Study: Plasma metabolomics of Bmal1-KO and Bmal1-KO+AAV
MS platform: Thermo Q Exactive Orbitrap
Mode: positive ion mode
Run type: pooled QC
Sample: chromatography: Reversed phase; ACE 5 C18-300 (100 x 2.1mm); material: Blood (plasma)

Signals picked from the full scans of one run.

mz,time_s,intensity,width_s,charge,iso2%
100.040,149,4.6e4,199,-,-
125.132,149,4.2e4,206,-,-
191.953,149,3.5e4,2,-,-
239.015,149,7.1e4,3,-,-
115.039,149,7.0e4,262,-,-
214.989,149,4.1e4,4,-,-
242.993,149,3.8e4,10,-,-
197.975,149,3.6e4,3,-,-
102.055,149,3.4e4,1,-,-
99.012,149,3.2e5,10,-,-
202.985,149,7.6e4,4,-,-
122.027,149,5.3e4,3,-,-
185.022,149,5.3e4,5,-,-
101.024,149,4.3e4,3,-,-
132.995,149,3.7e4,2,-,-
121.012,149,3.7e4,3,-,-
212.977,149,3.0e4,1,-,-
221.964,149,3.1e5,7,-,-
119.525,149,1.9e5,5,-,-
226.000,149,5.6e4,2,-,-
353.020,149,3.1e4,3,-,-
129.055,150,1.9e5,1,-,-
291.950,150,4.7e4,13,-,-
112.516,150,3.2e4,2,-,-
102.531,150,6.5e4,3,-,-
175.023,150,6.1e4,10,-,-
139.002,150,4.5e4,12,-,-
220.976,150,4.4e4,5,-,-
208.003,150,3.7e4,2,-,-
219.968,150,3.4e4,3,-,-
135.117,150,9.7e4,236,-,-
131.106,150,8.8e4,202,-,-
73.029,150,3.5e4,196,-,-
520.138,150,3.5e4,63,-,-
104.071,150,3.3e4,11,-,-
108.017,150,1.3e5,7,-,-
212.943,150,3.6e4,12,-,-
205.085,151,3.1e4,10,-,-
197.153,151,4.5e4,271,-,-
93.070,151,3.7e4,210,-,-
129.018,151,2.1e5,18,-,-
105.010,151,1.3e5,3,-,-
157.013,152,4.3e4,11,-,-
142.962,152,3.4e4,6,-,-
108.053,152,5.6e4,207,-,-
193.158,152,2.8e4,10,-,-
94.065,153,2.9e4,10,-,-
114.055,153,3.5e4,211,-,-
105.008,153,9.5e4,4,-,-
145.512,153,2.9e4,9,-,-
95.049,154,3.6e4,8,-,-
144.982,154,3.4e4,7,-,-
159.963,154,3.1e4,4,-,-
119.034,154,6.2e4,201,-,-
113.023,154,4.1e4,13,-,-
157.083,155,2.6e5,6,-,-
91.028,155,6.0e4,9,-,-
127.039,155,5.4e4,223,-,-
125.961,155,3.4e4,8,-,-
181.950,155,2.8e4,7,-,-
128.070,156,2.9e4,10,-,-
151.075,157,4.2e4,213,-,-
105.070,157,4.0e4,203,-,-
88.525,158,3.1e4,8,-,-
146.117,158,1.1e5,5,-,-
154.967,158,8.9e4,129,-,-
178.990,158,4.6e4,83,-,-
145.954,159,1.0e5,196,-,-
142.961,159,4.4e4,6,-,-
167.977,159,3.8e4,11,-,-
94.147,159,4.2e4,4,-,-
164.146,159,3.1e5,3,1,-
143.162,159,2.1e5,4,-,-
144.956,159,1.6e5,104,-,-
134.987,159,9.9e4,196,-,-
112.006,159,5.9e4,111,-,-
97.969,159,3.6e4,9,-,-
81.015,159,3.5e4,2,-,-
139.963,159,1.2e5,203,-,-
156.966,159,1.1e5,270,-,-
223.988,159,8.5e4,271,-,-
114.971,159,7.2e4,203,-,-
436.341,159,6.0e4,10,-,-
186.128,159,5.7e4,3,-,-
71.086,159,4.5e4,23,-,-
163.140,159,4.1e4,3,-,-
159.963,159,3.7e4,2,-,-
211.169,159,3.5e4,273,-,-
117.935,160,7.8e4,198,-,-
258.150,160,3.7e4,3,-,-
167.033,160,3.1e4,202,-,-
149.044,160,4.1e4,206,-,-
181.122,160,4.0e4,222,-,-
182.962,160,7.2e4,51,-,-
329.004,160,4.5e4,320,-,-
100.932,160,3.2e4,1,-,-
78.997,160,5.6e4,186,-,-
139.146,160,3.7e4,4,-,-
143.959,160,2.4e5,200,-,-
116.071,160,1.0e5,321,-,-
181.049,160,3.2e4,204,-,-
215.200,160,3.1e4,198,-,-
167.143,161,3.4e4,272,-,-
169.158,161,3.3e4,223,-,-
154.083,161,1.2e5,4,-,-
136.115,161,1.1e5,4,-,-
182.085,161,6.0e4,3,-,-
111.009,161,4.6e4,51,-,-
159.963,161,4.0e4,2,-,-
160.103,161,2.6e5,4,-,-
446.120,161,3.4e4,222,-,-
126.955,161,3.0e4,189,-,-
225.148,161,3.0e4,79,-,-
90.110,162,2.1e5,4,-,-
139.119,162,1.3e5,4,-,-
519.138,162,5.0e4,233,-,-
133.100,162,4.7e4,5,-,-
159.101,162,3.4e4,20,-,-
117.980,162,3.1e4,198,-,-
373.098,162,6.9e4,211,-,-
140.126,162,1.9e5,4,-,-
93.037,162,5.6e4,195,-,-
142.961,162,4.1e4,13,-,-
102.063,162,3.3e4,33,-,-
271.262,162,3.1e4,13,-,-
86.993,162,8.8e4,194,-,-
103.087,162,3.6e4,222,-,-
85.102,163,4.1e4,213,-,-
99.056,163,4.1e4,91,-,-
200.972,167,1.8e5,198,-,-
140.115,167,3.8e4,214,-,-
98.984,168,7.9e4,231,-,-
104.071,168,3.4e4,160,-,-
145.049,168,4.2e4,192,-,-
155.974,170,4.1e4,147,-,-
142.991,172,2.9e4,204,-,-
161.969,172,2.8e5,200,-,-
162.967,172,1.6e5,193,-,-
186.980,172,1.1e5,218,-,-
140.995,172,6.7e4,207,-,-
139.982,173,3.2e5,220,-,-
184.985,173,2.8e5,221,-,-
172.977,173,1.0e5,231,-,-
163.965,173,1.0e5,200,-,-
185.983,173,9.9e4,185,-,-
157.974,173,8.0e4,192,-,-
201.184,173,3.0e4,187,-,-
158.972,173,4.7e4,20,-,-
126.998,177,3.7e4,195,-,-
170.973,177,3.2e4,183,-,-
148.039,178,8.9e4,209,-,-
285.278,178,3.1e4,42,-,-
212.040,180,3.1e4,4,-,-
102.034,181,5.6e4,2,-,-
279.148,182,1.2e5,5,1,-
142.962,184,4.0e4,33,-,-
158.972,195,4.5e4,13,-,-
240.105,197,6.0e4,5,-,-
129.052,197,1.3e5,220,-,-
78.055,198,1.2e5,5,-,-
239.161,201,7.6e4,217,-,-
130.017,203,1.4e5,204,-,-
184.969,207,6.3e4,193,-,-
191.104,207,3.1e4,193,-,-
237.146,207,2.9e4,193,-,-
88.525,208,5.5e4,214,-,-
158.040,211,6.2e4,218,-,-
83.050,212,6.0e4,275,-,-
193.989,212,3.3e4,258,-,-
142.961,213,3.7e4,9,-,-
140.981,213,3.0e4,92,-,-
121.101,214,9.5e4,321,-,-
149.952,214,2.9e4,209,-,-
170.071,215,4.9e4,4,-,-
187.098,215,3.5e5,4,-,-
257.146,215,3.2e5,6,-,-
204.063,215,2.3e5,4,1,-
125.069,215,1.7e5,4,-,-
155.143,215,5.6e4,271,-,-
226.057,215,4.1e4,3,-,-
199.205,215,3.8e4,205,-,-
232.064,215,3.8e4,5,-,-
129.064,215,3.2e5,4,-,-
106.992,215,1.5e5,197,-,-
147.044,215,7.7e4,5,-,-
180.989,215,4.0e4,163,-,-
272.053,215,3.8e4,5,-,-
186.956,216,3.2e5,256,-,-
119.049,216,1.5e5,5,-,-
153.064,216,1.4e5,5,-,-
220.181,216,9.9e4,320,1,-
122.060,216,3.9e4,232,-,-
164.115,216,3.4e4,200,-,-
183.174,216,3.4e4,202,-,-
190.105,216,1.2e5,5,-,-
173.153,216,5.9e4,200,-,-
113.069,216,4.3e4,5,-,-
161.096,216,5.9e4,259,-,-
258.151,216,3.0e4,6,-,-
237.184,217,6.1e4,211,-,-
142.961,217,4.4e4,3,-,-
155.037,217,3.1e4,93,-,-
215.164,217,6.1e4,320,-,-
209.153,217,3.8e4,251,-,-
185.190,217,4.0e4,224,-,-
142.962,218,4.0e4,15,-,-
236.938,224,5.8e4,219,-,-
138.986,225,3.8e4,193,-,-
133.101,232,3.7e4,200,-,-
274.121,237,3.5e4,8,-,-
118.942,239,6.2e4,178,-,-
224.110,242,9.0e4,5,-,-
206.100,242,2.9e4,5,-,-
142.962,243,3.6e4,15,-,-
170.096,244,3.2e4,215,-,-
166.047,246,3.1e5,5,1,-
130.033,246,3.7e4,5,-,-
121.028,247,4.3e4,220,-,-
240.105,249,3.9e4,6,-,-
142.961,250,3.1e4,3,-,-
142.961,250,3.2e4,3,-,-
158.972,251,4.4e4,34,-,-
157.046,252,5.5e4,208,-,-
107.951,254,8.9e4,198,-,-
116.966,255,1.1e5,194,-,-
135.945,256,2.5e5,195,-,-
125.002,256,1.7e5,196,-,-
132.998,256,6.4e4,183,-,-
223.169,256,3.9e4,216,-,-
158.972,260,4.5e4,14,-,-
90.020,264,3.7e4,192,-,-
142.962,265,3.5e4,14,-,-
123.014,269,4.7e4,105,-,-
216.066,269,1.7e5,6,1,-
99.004,270,6.3e4,195,-,-
194.084,270,3.9e4,6,-,-
99.044,272,2.3e5,100,1,-
117.055,272,9.1e4,229,-,-
142.962,273,3.8e4,22,-,-
107.001,278,3.2e4,180,-,-
173.078,278,1.6e5,7,-,-
146.961,278,9.2e4,200,-,-
179.106,278,7.1e4,244,-,-
149.096,278,6.2e4,248,-,-
171.174,278,5.7e4,218,-,-
151.096,278,5.0e4,8,-,-
181.950,278,4.8e4,171,-,-
196.154,278,4.8e4,6,-,-
167.055,278,4.4e4,118,-,-
257.247,278,3.3e4,182,-,-
174.024,278,3.2e4,184,-,-
176.980,278,2.9e4,3,-,-
158.972,285,4.7e4,16,-,-
153.955,287,1.0e5,180,-,-
125.960,287,4.8e4,53,-,-
102.970,288,2.1e5,192,-,-
105.003,288,2.0e5,182,1,-
97.008,288,1.7e5,194,-,-
163.940,288,9.5e4,196,-,-
152.997,288,8.5e4,181,-,-
120.981,288,6.6e4,179,-,-
151.008,288,4.5e4,170,-,-
158.972,291,3.7e4,1,-,-
146.029,293,9.9e4,188,-,-
143.996,297,3.2e5,219,-,-
234.951,303,2.9e4,181,-,-
142.962,307,3.6e4,62,-,-
174.984,308,8.1e4,194,-,-
158.972,309,4.1e4,4,-,-
166.986,310,3.0e4,127,-,-
226.953,311,4.8e4,215,-,-
176.980,311,2.9e4,2,-,-
83.022,311,2.1e5,191,-,-
213.922,314,5.3e4,190,-,-
216.066,314,4.5e4,7,-,-
84.960,316,2.9e5,195,-,-
353.124,321,2.6e5,9,1,-
227.113,322,8.3e4,9,-,-
231.933,322,4.1e4,178,-,-
195.174,327,2.9e4,219,-,-
158.972,328,4.4e4,18,-,-
235.205,328,4.3e4,317,-,-
133.065,329,3.4e4,231,-,-
204.966,336,4.1e4,151,-,-
258.076,340,2.9e4,7,-,-
236.094,340,2.8e4,6,-,-
139.038,341,6.8e4,166,-,-
158.972,342,4.2e4,14,-,-
254.948,343,3.9e4,146,-,-
159.963,345,3.2e4,2,-,-
252.089,345,8.1e4,7,-,-
102.034,350,2.5e5,1,-,-
222.112,353,5.0e4,12,-,-
148.018,353,1.7e5,218,-,-
76.040,353,3.0e4,107,-,-
122.019,356,1.2e5,270,-,-
146.981,356,4.3e4,269,-,-
183.988,357,3.2e4,43,-,-
116.107,357,7.0e4,11,-,-
174.976,357,2.9e4,55,-,-
88.040,359,3.7e4,41,-,-
90.055,360,4.8e4,34,-,-
174.112,360,4.4e4,9,-,-
150.014,360,8.8e4,84,-,-
176.013,364,1.1e5,81,-,-
202.180,364,1.2e5,3,1,-
90.977,364,4.5e4,166,-,-
252.089,366,4.0e4,3,-,-
240.122,368,3.9e4,17,-,-
170.117,369,5.4e4,9,-,-
126.972,369,3.1e4,82,-,-
302.114,370,2.0e5,2,1,-
318.088,370,3.6e4,2,-,-
280.132,370,7.2e4,2,-,-
241.129,371,3.4e5,2,1,-
383.114,371,7.2e4,3,-,-
484.219,371,7.2e4,3,-,-
345.158,371,6.0e4,3,-,-
173.083,371,5.0e4,2,-,-
102.536,373,4.9e4,3,-,-
163.126,376,3.0e4,3,-,-
169.977,378,3.8e4,10,-,-
198.000,379,6.6e4,72,-,-
214.089,380,6.0e4,319,-,-
140.951,380,4.4e4,78,-,-
157.037,380,3.4e4,15,-,-
208.943,380,3.0e4,13,-,-
297.056,380,2.9e4,2,-,-
198.112,380,2.8e4,17,-,-
71.030,380,3.8e4,8,-,-
154.095,380,3.6e4,2,-,-
251.163,380,3.2e4,222,-,-
149.059,381,3.6e5,3,-,-
257.146,381,2.5e5,4,-,-
83.536,381,1.4e5,30,-,-
216.069,381,1.1e5,3,-,-
113.069,381,9.8e4,3,-,-
97.074,381,7.0e4,2,-,-
210.061,381,4.7e4,2,-,-
124.094,381,2.9e4,2,-,-
137.069,381,3.2e5,3,-,-
188.068,381,2.4e5,2,1,-
131.049,381,1.9e5,3,1,-
173.103,381,1.7e5,2,-,-
103.054,381,1.3e5,3,-,-
170.100,381,1.0e5,2,-,-
132.003,381,7.0e4,8,-,-
91.543,381,6.3e4,3,-,-
256.058,381,6.1e4,3,-,-
177.054,381,5.9e4,321,-,-
210.050,381,5.7e4,2,-,-
128.971,381,5.7e4,8,-,-
193.084,381,3.9e4,2,-,-
154.076,381,3.7e4,2,-,-
141.063,381,3.0e4,5,-,-
113.964,381,2.9e5,113,-,-
127.098,381,4.4e4,3,-,-
153.032,381,3.4e4,77,-,-
196.106,381,3.3e4,2,-,-
313.142,381,3.2e4,117,-,-
133.101,381,3.1e4,40,-,-
77.039,381,3.0e4,3,-,-
162.998,381,2.0e5,68,-,-
173.078,381,9.5e4,15,-,-
151.096,381,5.8e4,13,-,-
436.341,381,5.5e4,143,-,-
79.520,381,4.5e4,4,-,-
150.063,381,4.0e4,3,-,-
159.963,381,3.6e4,60,-,-
102.128,382,1.7e5,9,-,-
182.117,382,6.4e4,14,-,-
196.154,382,5.0e4,18,-,-
143.070,382,4.9e4,318,-,-
73.029,383,4.4e4,4,-,-
133.032,383,1.7e5,3,-,-
255.071,383,1.2e5,3,-,-
199.987,384,2.7e5,55,1,-
83.536,384,1.4e5,87,-,-
100.025,384,6.1e4,72,-,-
158.040,384,5.7e4,11,-,-
169.977,384,5.1e4,38,-,-
132.102,384,4.4e4,3,-,-
115.964,384,7.9e4,50,-,-
226.953,384,3.7e4,39,-,-
117.960,384,3.3e4,4,-,-
83.022,385,3.5e4,11,-,-
262.164,386,6.9e4,270,-,-
125.071,386,2.9e4,40,-,-
131.974,387,6.0e4,70,-,-
168.102,388,3.8e4,7,-,-
108.081,390,3.4e4,35,-,-
77.999,390,3.3e4,57,-,-
101.071,390,8.6e4,72,-,-
246.055,390,8.3e4,3,-,-
180.138,390,4.7e4,12,-,-
105.037,393,3.4e5,6,1,-
205.029,393,2.2e5,3,1,10
74.061,393,6.8e4,13,-,-
210.098,393,7.6e4,3,-,-
306.133,393,3.7e4,2,-,-
